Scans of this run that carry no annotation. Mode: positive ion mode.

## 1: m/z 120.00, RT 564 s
ion 118.0862: 254; ion 95.0534: 185; ion 91.0594: 472; ion 81.0772: 277; ion 79.0590: 371; ion 67.0543: 453; ion 65.0387: 254; ion 60.0446: 999; ion 59.0732: 310; ion 58.0654: 457
ion 57.0701: 144; ion 55.0545: 350; ion 55.0181: 183; ion 53.0389: 156

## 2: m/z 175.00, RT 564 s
ion 138.1277: 982; ion 132.0807: 999; ion 109.0648: 728; ion 97.0681: 686; ion 95.0898: 656; ion 95.0534: 669; ion 93.0741: 631; ion 91.0594: 849; ion 81.0772: 770; ion 79.0590: 684
ion 67.0543: 720; ion 65.0387: 643; ion 56.0497: 680; ion 55.0545: 917

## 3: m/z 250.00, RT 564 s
ion 244.0926: 250; ion 200.0664: 162; ion 113.0345: 274; ion 103.0777: 152; ion 99.0474: 186; ion 95.0534: 193; ion 91.0594: 222; ion 89.0657: 179; ion 85.0715: 127; ion 79.0590: 148
ion 69.9924: 196; ion 65.0387: 152; ion 59.0606: 999; ion 59.0494: 196

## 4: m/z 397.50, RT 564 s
ion 177.1120: 33; ion 133.0858: 142; ion 91.0594: 36; ion 89.0657: 193; ion 87.0500: 45; ion 79.0590: 25; ion 60.0639: 23; ion 59.0606: 999

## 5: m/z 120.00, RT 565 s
ion 118.0862: 285; ion 95.0534: 203; ion 91.0593: 567; ion 81.0772: 270; ion 79.0590: 395; ion 67.0543: 478; ion 65.0387: 276; ion 60.0446: 999; ion 59.0732: 386; ion 58.0654: 520
ion 57.0701: 274; ion 55.0545: 384; ion 55.0181: 219; ion 53.0389: 203

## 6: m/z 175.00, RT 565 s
ion 138.1277: 999; ion 132.0807: 895; ion 109.0648: 740; ion 107.0867: 686; ion 97.0681: 758; ion 95.0898: 758; ion 95.0534: 746; ion 93.0741: 776; ion 91.0594: 987; ion 81.0772: 823
ion 79.0590: 736; ion 67.0543: 809; ion 65.0387: 694; ion 55.0545: 917

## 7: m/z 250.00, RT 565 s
ion 244.0927: 196; ion 200.0664: 141; ion 138.1277: 110; ion 113.0345: 207; ion 103.0776: 129; ion 99.0474: 151; ion 95.0534: 159; ion 91.0594: 193; ion 89.0657: 154; ion 79.0590: 114
ion 69.9924: 177; ion 65.0387: 126; ion 59.0606: 999; ion 59.0494: 162

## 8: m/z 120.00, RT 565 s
ion 118.0862: 293; ion 95.0534: 210; ion 91.0593: 554; ion 81.0772: 287; ion 79.0590: 424; ion 67.0543: 504; ion 65.0387: 278; ion 60.0446: 999; ion 59.0732: 374; ion 58.0653: 501
ion 57.0701: 433; ion 55.0545: 386; ion 55.0181: 200; ion 53.0389: 188

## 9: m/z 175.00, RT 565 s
ion 138.1277: 862; ion 132.0807: 994; ion 109.0648: 672; ion 107.0867: 683; ion 97.0681: 737; ion 95.0898: 733; ion 95.0534: 670; ion 93.0741: 844; ion 91.0594: 999; ion 81.0772: 889
ion 79.0590: 780; ion 67.0543: 820; ion 65.0387: 659; ion 55.0545: 825

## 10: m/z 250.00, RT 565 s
ion 244.0926: 229; ion 200.0664: 142; ion 182.0559: 118; ion 113.0345: 241; ion 99.0474: 157; ion 95.0534: 179; ion 91.0594: 223; ion 89.0657: 123; ion 79.0590: 123; ion 69.9924: 200
ion 65.0387: 137; ion 59.0606: 999; ion 59.0494: 147; ion 53.0389: 107

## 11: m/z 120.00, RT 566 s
ion 118.0862: 268; ion 95.0534: 171; ion 91.0594: 474; ion 81.0772: 246; ion 79.0590: 359; ion 67.0543: 432; ion 65.0387: 256; ion 60.0446: 999; ion 59.0732: 352; ion 58.0654: 486
ion 57.0701: 564; ion 55.0545: 333; ion 55.0181: 199; ion 53.0389: 180

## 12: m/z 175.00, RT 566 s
ion 138.1277: 790; ion 132.0807: 941; ion 107.0867: 668; ion 97.0680: 774; ion 95.0898: 764; ion 95.0534: 701; ion 93.0741: 772; ion 91.0593: 959; ion 83.0930: 639; ion 81.0772: 999
ion 79.0590: 826; ion 67.0543: 833; ion 65.0387: 741; ion 55.0545: 920

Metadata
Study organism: Air samples (PM2.5)
MS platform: Q Exactive HF-X
Preparation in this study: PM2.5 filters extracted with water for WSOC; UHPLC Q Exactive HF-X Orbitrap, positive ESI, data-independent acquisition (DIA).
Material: PM2.5 air particulate
Extract: water (water-soluble organic compounds)
Dataset: MCOH LC-Orbitrap HRMS ESI+ WSOC Dataset
